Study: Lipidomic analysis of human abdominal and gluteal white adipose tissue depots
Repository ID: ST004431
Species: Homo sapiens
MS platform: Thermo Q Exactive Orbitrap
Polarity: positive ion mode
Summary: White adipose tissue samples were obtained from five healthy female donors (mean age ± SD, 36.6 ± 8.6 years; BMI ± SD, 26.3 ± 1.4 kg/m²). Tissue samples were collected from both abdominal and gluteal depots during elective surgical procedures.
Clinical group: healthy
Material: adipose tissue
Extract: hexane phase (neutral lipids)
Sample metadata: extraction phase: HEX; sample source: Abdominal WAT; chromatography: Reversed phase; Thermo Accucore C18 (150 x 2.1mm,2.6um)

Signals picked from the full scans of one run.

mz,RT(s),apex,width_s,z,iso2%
514.8781,541,7.5e4,93,-,-
439.8727,541,5.2e4,21,-,-
302.1450,544,1.3e5,205,-,-
479.2629,544,6.3e4,56,-,-
449.3613,544,5.8e4,11,-,-
663.4550,544,5.7e4,51,-,-
424.2035,544,5.1e4,51,-,-
586.4392,549,3.1e5,11,-,-
385.1548,549,6.3e4,80,-,-
645.4683,549,6.2e4,53,-,-
362.2909,552,6.4e4,32,-,-
640.5887,555,2.4e5,24,1,-
760.2023,555,2.2e5,16,1,55
349.0608,555,6.8e4,91,-,-
299.2223,555,5.9e4,117,-,-
532.3862,555,5.9e4,104,-,-
565.3878,557,1.6e6,19,1,8
383.3163,557,2.6e5,19,-,-
558.4740,557,2.3e5,24,1,-
519.4418,557,9.0e4,11,-,-
586.5054,557,7.3e4,14,-,-
417.3468,557,6.5e4,96,-,-
490.8707,557,6.1e4,70,-,-
494.8310,557,5.9e4,43,-,-
547.4008,560,7.7e5,14,1,-
355.2849,560,7.0e5,27,1,-
647.4236,560,6.3e5,11,1,-
569.3826,560,5.5e5,11,1,-
738.5235,560,4.1e5,11,-,-
710.4922,560,3.0e5,11,-,-
592.4587,560,1.8e5,11,-,-
636.5573,560,6.6e4,32,-,-
525.3938,563,6.7e4,19,-,-
554.4794,565,5.7e5,13,-,-
559.4347,565,3.9e5,11,-,-
267.2325,565,7.4e4,136,-,-
603.5354,565,6.0e4,83,-,-
485.3615,568,2.8e5,22,1,-
331.0028,568,1.4e5,344,-,-
501.3353,568,1.2e5,11,-,-
577.5204,568,9.5e4,298,-,-
363.2288,568,7.7e4,157,-,-
337.2742,568,7.1e4,19,-,-
513.4199,568,6.7e4,123,-,-
782.6513,568,6.7e4,13,-,-
477.0977,568,5.8e4,35,-,-
468.3376,571,1.4e6,11,1,-
493.3904,571,4.1e5,16,-,-
535.4012,571,2.3e5,13,-,-
618.3497,571,1.2e5,352,-,-
370.1292,571,1.0e5,255,-,-
503.4119,571,9.0e4,27,-,-
674.4125,571,8.1e4,287,-,-
342.3738,571,7.9e4,203,-,-
411.1729,571,7.7e4,258,-,-
489.4300,571,6.4e4,13,-,-
448.2932,571,6.4e4,75,-,-
638.4730,571,6.3e4,27,-,-
476.3591,571,6.1e4,27,-,-
518.3705,571,6.0e4,37,-,-
740.6049,571,5.7e4,29,-,-
284.9107,571,5.5e4,21,-,-
607.3924,574,4.7e5,11,-,-
624.4193,574,3.2e5,11,-,-
328.0821,574,1.1e5,333,-,-
422.8826,574,9.7e4,255,-,-
427.8475,574,8.1e4,237,-,-
273.1854,574,8.0e4,197,-,-
598.4459,574,6.8e4,53,-,-
432.3330,574,6.7e4,19,-,-
528.4273,576,5.9e4,16,-,-
561.1107,576,5.6e4,48,-,-
460.3350,579,3.7e5,11,-,-
416.3746,579,1.9e5,91,-,-
281.2118,579,6.7e4,53,-,-
917.8013,579,6.0e4,43,-,-
698.5940,579,5.5e4,32,-,-
402.3588,579,5.2e4,32,-,-
411.3632,581,1.5e5,11,-,-
624.5219,581,1.4e5,16,-,-
836.7349,581,9.0e4,232,-,-
532.8834,581,6.6e4,45,-,-
401.2183,581,6.3e4,27,-,-
863.7543,581,6.2e4,88,-,-
611.5463,584,5.7e4,51,-,-
539.4087,587,2.6e5,37,1,-
752.6049,587,5.8e4,67,-,-
536.5053,589,3.3e5,11,-,-
558.4892,589,2.2e5,11,-,-
606.5108,589,1.8e5,11,-,-
314.1474,589,1.3e5,338,-,-
585.4509,589,1.2e5,11,-,-
562.4843,589,8.6e4,35,-,-
446.8890,589,5.8e4,107,-,-
580.4952,592,1.7e5,13,-,-
758.5715,592,7.8e4,21,-,-
611.4666,592,7.8e4,11,-,-
601.4425,592,7.7e4,67,-,-
481.2854,595,6.9e4,32,-,-
709.8261,595,5.1e4,27,-,-
522.5987,597,2.5e5,35,1,-
647.4242,597,1.5e5,19,-,-
692.4819,597,9.9e4,11,-,-
558.4716,597,7.4e4,11,-,-
373.9006,597,4.6e4,16,-,-
439.8729,600,6.3e4,40,-,-
493.1233,603,1.0e5,322,-,-
409.2726,603,5.5e4,21,-,-
362.2907,603,5.5e4,19,-,-
252.9977,608,5.7e4,27,-,-
272.2226,608,5.5e4,29,-,-
335.1260,611,5.0e5,224,1,-
519.4399,611,2.0e5,45,1,-
531.4873,614,2.2e5,11,-,-
349.0608,614,6.9e4,43,-,-
454.8665,614,6.4e4,107,-,-
432.3331,614,6.4e4,30,-,-
505.8926,614,6.3e4,37,-,-
479.2627,614,6.2e4,32,-,-
509.5057,616,4.2e5,14,1,-
521.3194,616,3.1e5,13,-,-
554.4283,616,1.5e5,27,-,-
514.8778,616,6.7e4,48,-,-
682.5415,619,2.9e5,8,-,-
299.1108,619,1.8e5,210,-,-
436.8717,619,1.2e5,333,-,-
261.1117,619,8.2e4,213,-,-
955.7592,619,7.9e4,13,-,-
473.4000,622,9.0e5,16,1,-
518.4580,622,8.8e5,19,1,-
531.4421,622,6.1e5,21,1,-
437.8760,622,1.8e5,309,-,-
505.8648,622,1.4e5,290,-,-
736.6103,622,1.2e5,21,-,-
442.1259,622,1.2e5,424,-,-
950.8046,622,1.1e5,13,1,-
365.2782,622,1.1e5,13,-,-
497.4577,622,1.0e5,38,-,-
514.4847,622,9.1e4,30,-,-
788.5870,622,8.6e4,11,-,-
546.4643,622,8.3e4,11,-,-
641.8390,622,7.7e4,200,-,-
656.5830,622,7.0e4,35,-,-
586.5424,622,6.2e4,53,-,-
369.3523,624,1.5e6,16,1,-
357.1477,624,8.2e5,21,1,-
371.1634,624,6.6e5,19,1,-
780.6363,624,4.7e5,19,1,22
672.5435,624,4.3e5,16,1,-
343.1321,624,3.5e5,21,-,-
524.5052,624,3.3e5,13,-,-
385.1790,624,3.2e5,21,-,-
580.4953,624,2.6e5,11,-,-
546.4884,624,2.4e5,16,-,-
585.4514,624,1.7e5,11,-,-
834.2209,624,1.7e5,19,-,-
686.5572,624,1.5e5,13,-,-
835.2220,624,1.5e5,16,1,-
798.6464,624,1.4e5,11,-,-
439.1514,624,1.3e5,343,-,-
511.3562,624,1.3e5,13,-,-
891.7854,624,1.3e5,349,-,-
477.0977,624,1.2e5,16,-,-
862.7505,624,1.1e5,362,-,-
573.8510,624,1.1e5,298,-,-
668.5476,624,1.1e5,94,-,-
415.1065,624,1.1e5,338,-,-
504.4428,624,1.0e5,13,-,-
491.1132,624,9.8e4,11,-,-
696.5788,624,9.2e4,88,-,-
294.2411,624,9.1e4,32,-,-
313.0977,624,9.0e4,13,-,-
411.1199,624,8.4e4,152,-,-
838.7489,624,7.8e4,147,-,-
429.1230,624,7.6e4,30,-,-
758.5715,624,7.1e4,13,-,-
878.7464,624,6.9e4,72,-,-
632.5281,627,3.5e5,13,1,-
662.5022,627,3.3e5,13,-,-
642.5319,627,2.1e5,19,-,-
606.5109,627,1.6e5,11,-,-
646.3811,627,1.6e5,333,-,-
511.4737,627,1.4e5,35,-,-
556.5306,627,1.2e5,11,-,-
634.8776,627,1.1e5,218,-,-
710.5941,627,1.0e5,424,-,-
456.1416,627,9.2e4,282,-,-
659.2890,627,9.1e4,13,-,-
429.2614,627,7.6e4,149,-,-
881.7609,627,7.3e4,22,-,-
774.2535,630,1.7e6,11,1,56
561.4499,630,1.3e6,11,-,-
554.5155,630,3.3e5,13,-,-
576.4985,630,2.7e5,13,-,-
533.4552,630,2.3e5,19,-,-
528.4995,630,1.5e5,37,-,-
918.8128,630,1.2e5,367,-,-
556.4938,632,9.6e5,11,1,-
577.4445,632,6.3e5,11,-,-
424.8979,632,1.7e5,671,-,-
